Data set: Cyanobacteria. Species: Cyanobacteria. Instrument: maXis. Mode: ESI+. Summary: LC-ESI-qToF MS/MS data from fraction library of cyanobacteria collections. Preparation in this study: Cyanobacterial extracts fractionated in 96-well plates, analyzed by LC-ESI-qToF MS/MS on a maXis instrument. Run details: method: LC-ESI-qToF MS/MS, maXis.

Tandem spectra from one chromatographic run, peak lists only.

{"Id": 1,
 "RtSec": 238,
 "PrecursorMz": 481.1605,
 "peaks": {"437.263": 1.00, "438.266": 0.23, "479.238": 0.11, "273.218": 0.05, "461.281": 0.05, "460.275": 0.05, "442.264": 0.05, "462.283": 0.05, "439.270": 0.04, "463.237": 0.04, "163.036": 0.04, "464.243": 0.04, "402.270": 0.04, "443.264": 0.04}}

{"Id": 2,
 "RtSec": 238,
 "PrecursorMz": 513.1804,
 "peaks": {"237.037": 1.00, "469.287": 0.40, "470.298": 0.35, "511.272": 0.32, "437.262": 0.29, "273.230": 0.27, "497.256": 0.23, "510.348": 0.20, "351.250": 0.19, "313.120": 0.17, "431.253": 0.17, "237.098": 0.16, "350.242": 0.16, "295.117": 0.15}}

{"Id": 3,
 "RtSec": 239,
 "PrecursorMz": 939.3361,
 "peaks": {"481.250": 1.00, "437.262": 0.66, "482.254": 0.36, "483.261": 0.18, "438.263": 0.16, "478.279": 0.12, "451.273": 0.09, "513.276": 0.09, "297.208": 0.08, "452.183": 0.08, "408.191": 0.08, "896.554": 0.08, "597.226": 0.07, "857.441": 0.07}}

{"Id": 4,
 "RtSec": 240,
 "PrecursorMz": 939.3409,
 "peaks": {"481.253": 1.00, "437.264": 0.40, "438.266": 0.32, "482.254": 0.32, "483.255": 0.15, "463.241": 0.09, "484.268": 0.08, "477.288": 0.07, "872.968": 0.06, "482.325": 0.06, "564.244": 0.06, "418.995": 0.06, "499.243": 0.06, "936.630": 0.06}}

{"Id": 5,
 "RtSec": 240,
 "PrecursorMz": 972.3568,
 "peaks": {"513.280": 1.00, "514.286": 0.71, "497.244": 0.18, "482.261": 0.15, "469.288": 0.13, "425.209": 0.13, "437.264": 0.12, "481.245": 0.11, "515.264": 0.11, "483.269": 0.11, "499.252": 0.10, "515.280": 0.10, "508.112": 0.09, "829.483": 0.09}}

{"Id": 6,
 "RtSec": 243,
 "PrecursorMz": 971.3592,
 "peaks": {"513.278": 1.00, "514.280": 0.38, "481.258": 0.14, "437.264": 0.14, "508.299": 0.12, "516.250": 0.12, "237.035": 0.10, "351.249": 0.10, "352.252": 0.09, "482.247": 0.09, "515.273": 0.09, "497.249": 0.08, "482.254": 0.08, "455.281": 0.08}}

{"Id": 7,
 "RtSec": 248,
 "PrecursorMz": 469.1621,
 "peaks": {"467.237": 1.00, "273.218": 0.29, "275.233": 0.28, "440.722": 0.28, "423.245": 0.25, "463.262": 0.21, "439.245": 0.21, "198.089": 0.20, "322.899": 0.19, "163.110": 0.19, "406.227": 0.19, "195.111": 0.18, "381.266": 0.18, "393.247": 0.18}}

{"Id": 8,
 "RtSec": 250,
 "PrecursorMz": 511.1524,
 "peaks": {"493.232": 1.00, "467.237": 0.78, "237.035": 0.58, "495.231": 0.50, "405.146": 0.47, "509.251": 0.47, "471.297": 0.42, "497.316": 0.40, "494.236": 0.38, "508.265": 0.37, "449.209": 0.34, "453.165": 0.33, "469.245": 0.31, "354.126": 0.29}}

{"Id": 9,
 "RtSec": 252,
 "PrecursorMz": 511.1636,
 "peaks": {"237.034": 1.00, "467.242": 0.83, "493.237": 0.78, "275.239": 0.48, "489.286": 0.38, "468.237": 0.37, "490.278": 0.36, "509.267": 0.33, "508.263": 0.31, "494.238": 0.30, "455.289": 0.29, "238.042": 0.26, "239.041": 0.25, "432.237": 0.25}}

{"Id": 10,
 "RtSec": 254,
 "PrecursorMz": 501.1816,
 "peaks": {"487.299": 1.00, "273.219": 0.85, "167.031": 0.73, "93.071": 0.59, "173.129": 0.46, "441.867": 0.45, "403.097": 0.44, "215.179": 0.44, "311.239": 0.43, "155.089": 0.42, "175.146": 0.42, "235.150": 0.42, "219.050": 0.41, "279.159": 0.41}}

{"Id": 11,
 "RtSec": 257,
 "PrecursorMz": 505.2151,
 "peaks": {"489.281": 1.00, "490.283": 0.48, "503.237": 0.36, "487.300": 0.27, "441.262": 0.22, "471.270": 0.20, "258.230": 0.16, "167.028": 0.16, "191.176": 0.14, "459.280": 0.14, "467.232": 0.13, "488.305": 0.13, "453.267": 0.13, "256.232": 0.11}}

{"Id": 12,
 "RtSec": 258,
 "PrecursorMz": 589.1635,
 "peaks": {"511.264": 1.00, "237.031": 0.21, "512.273": 0.16, "530.286": 0.12, "569.341": 0.11, "587.314": 0.11, "393.152": 0.10, "163.110": 0.09, "391.264": 0.09, "297.232": 0.09, "368.903": 0.09, "589.167": 0.09, "147.113": 0.09, "574.276": 0.09}}

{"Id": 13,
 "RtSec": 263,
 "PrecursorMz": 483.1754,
 "peaks": {"481.251": 1.00, "467.274": 0.26, "444.231": 0.15, "451.248": 0.15, "228.154": 0.14, "467.237": 0.13, "276.234": 0.12, "468.276": 0.11, "427.244": 0.11, "365.136": 0.11, "278.119": 0.11, "414.847": 0.10, "454.275": 0.10, "365.182": 0.10}}

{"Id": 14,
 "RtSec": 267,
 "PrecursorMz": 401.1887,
 "peaks": {"145.096": 1.00, "273.218": 0.87, "161.133": 0.71, "369.240": 0.67, "367.277": 0.67, "165.131": 0.58, "314.167": 0.57, "384.255": 0.57, "221.093": 0.56, "119.036": 0.55, "399.248": 0.51, "189.132": 0.50, "233.113": 0.50, "133.070": 0.49}}

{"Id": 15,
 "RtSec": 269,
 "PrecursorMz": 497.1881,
 "peaks": {"453.290": 1.00, "495.252": 0.65, "458.242": 0.52, "480.256": 0.45, "339.196": 0.45, "467.728": 0.43, "457.276": 0.40, "349.859": 0.39, "411.703": 0.38, "371.245": 0.38, "462.801": 0.38, "441.708": 0.36, "484.245": 0.36, "494.386": 0.35}}

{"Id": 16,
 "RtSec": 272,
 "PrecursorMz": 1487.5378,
 "peaks": {"511.264": 1.00, "999.540": 0.39, "512.267": 0.35, "513.274": 0.22, "1000.552": 0.18, "996.551": 0.07, "535.256": 0.07, "1218.130": 0.06, "998.977": 0.06, "512.024": 0.06, "1440.513": 0.05, "158.959": 0.05, "359.214": 0.05, "514.267": 0.05}}

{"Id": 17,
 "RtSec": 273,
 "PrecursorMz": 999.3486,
 "peaks": {"511.265": 1.00, "512.268": 0.31, "513.277": 0.11, "467.274": 0.10, "513.292": 0.07, "423.246": 0.05, "237.035": 0.04, "489.292": 0.04, "514.301": 0.03, "471.276": 0.03, "469.286": 0.02, "509.251": 0.02, "529.269": 0.02}}

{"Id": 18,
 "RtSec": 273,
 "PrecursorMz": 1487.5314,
 "peaks": {"511.265": 1.00, "999.547": 0.28, "512.270": 0.23, "1000.544": 0.15, "513.266": 0.06, "489.806": 0.03, "529.268": 0.03, "790.352": 0.03, "1363.601": 0.03, "999.789": 0.02, "515.287": 0.02, "1001.684": 0.02, "265.964": 0.02, "512.919": 0.02}}

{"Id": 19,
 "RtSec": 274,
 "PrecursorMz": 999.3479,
 "peaks": {"511.266": 1.00, "512.268": 0.32, "513.296": 0.09, "237.036": 0.04, "467.276": 0.04, "514.305": 0.03}}

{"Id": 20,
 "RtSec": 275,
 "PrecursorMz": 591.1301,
 "peaks": {"511.264": 1.00, "512.265": 0.50, "467.273": 0.18, "237.035": 0.10, "572.268": 0.09, "513.246": 0.08, "225.990": 0.08, "425.234": 0.07, "511.203": 0.07, "165.014": 0.07, "238.039": 0.07, "465.256": 0.07, "511.353": 0.07, "534.276": 0.07}}

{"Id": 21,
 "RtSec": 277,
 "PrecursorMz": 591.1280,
 "peaks": {"511.265": 1.00, "512.271": 0.39, "467.279": 0.17, "589.198": 0.14, "424.241": 0.13, "545.243": 0.13, "238.098": 0.11, "559.302": 0.11, "271.011": 0.10, "543.227": 0.10, "130.964": 0.10, "569.323": 0.10, "513.268": 0.10, "455.239": 0.09}}

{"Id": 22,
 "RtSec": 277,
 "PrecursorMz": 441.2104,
 "peaks": {"273.220": 1.00, "423.281": 0.66, "275.229": 0.47, "167.034": 0.43, "151.075": 0.35, "257.220": 0.34, "274.224": 0.32, "169.047": 0.31, "425.258": 0.29, "168.036": 0.26, "255.207": 0.25, "307.198": 0.22, "315.158": 0.22, "391.162": 0.22}}

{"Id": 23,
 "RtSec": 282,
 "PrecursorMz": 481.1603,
 "peaks": {"437.266": 1.00, "471.270": 0.38, "438.272": 0.29, "479.276": 0.22, "479.232": 0.18, "457.254": 0.18, "273.219": 0.14, "472.275": 0.13, "167.031": 0.12, "415.301": 0.11, "187.148": 0.11, "439.265": 0.11, "203.030": 0.11, "436.052": 0.10}}

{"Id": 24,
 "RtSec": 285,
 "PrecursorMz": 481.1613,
 "peaks": {"437.265": 1.00, "438.271": 0.27, "439.273": 0.12, "393.243": 0.09, "479.251": 0.09, "443.268": 0.08, "449.263": 0.07, "219.038": 0.06, "447.048": 0.06, "447.246": 0.06, "471.271": 0.06, "438.357": 0.06, "439.239": 0.06, "258.019": 0.06}}

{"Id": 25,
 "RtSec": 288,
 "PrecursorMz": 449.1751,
 "peaks": {"173.019": 1.00, "447.242": 0.88, "273.218": 0.84, "431.285": 0.52, "275.241": 0.36, "447.283": 0.35, "328.115": 0.31, "387.150": 0.31, "370.138": 0.30, "388.906": 0.30, "421.009": 0.29, "229.066": 0.28, "446.165": 0.28, "164.105": 0.27}}

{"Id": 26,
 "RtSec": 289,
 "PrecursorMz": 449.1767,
 "peaks": {"173.017": 1.00, "174.022": 0.32, "411.240": 0.31, "291.191": 0.23, "396.231": 0.23, "417.233": 0.23, "447.246": 0.22, "419.708": 0.21, "374.211": 0.21, "447.052": 0.21, "347.199": 0.20, "391.205": 0.19, "428.139": 0.19, "446.283": 0.19}}

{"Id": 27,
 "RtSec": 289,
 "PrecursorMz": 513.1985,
 "peaks": {"511.266": 1.00, "495.270": 0.33, "157.103": 0.29, "127.117": 0.28, "297.229": 0.28, "311.250": 0.26, "443.102": 0.26, "147.111": 0.25, "386.223": 0.24, "511.335": 0.24, "352.835": 0.23, "191.084": 0.23, "206.207": 0.23, "429.268": 0.23}}

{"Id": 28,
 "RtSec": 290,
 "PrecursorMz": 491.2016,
 "peaks": {"449.266": 1.00, "473.289": 0.86, "275.236": 0.49, "455.277": 0.42, "474.288": 0.36, "450.269": 0.33, "329.269": 0.31, "311.253": 0.27, "237.221": 0.24, "215.052": 0.23, "257.225": 0.22, "451.275": 0.20, "173.018": 0.19, "199.058": 0.19}}

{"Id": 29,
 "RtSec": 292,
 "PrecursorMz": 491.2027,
 "peaks": {"473.288": 1.00, "455.277": 0.55, "215.054": 0.44, "275.235": 0.34, "449.263": 0.34, "257.223": 0.26, "474.289": 0.25, "489.285": 0.21, "456.281": 0.21, "199.059": 0.16, "237.219": 0.14, "457.259": 0.11, "109.101": 0.11, "149.022": 0.10}}

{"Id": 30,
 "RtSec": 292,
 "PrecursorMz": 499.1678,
 "peaks": {"497.283": 1.00, "453.297": 0.48, "205.162": 0.44, "257.217": 0.43, "147.118": 0.43, "275.247": 0.36, "316.237": 0.34, "441.262": 0.33, "201.162": 0.32, "240.110": 0.31, "279.193": 0.31, "205.094": 0.30, "214.926": 0.29, "187.148": 0.29}}
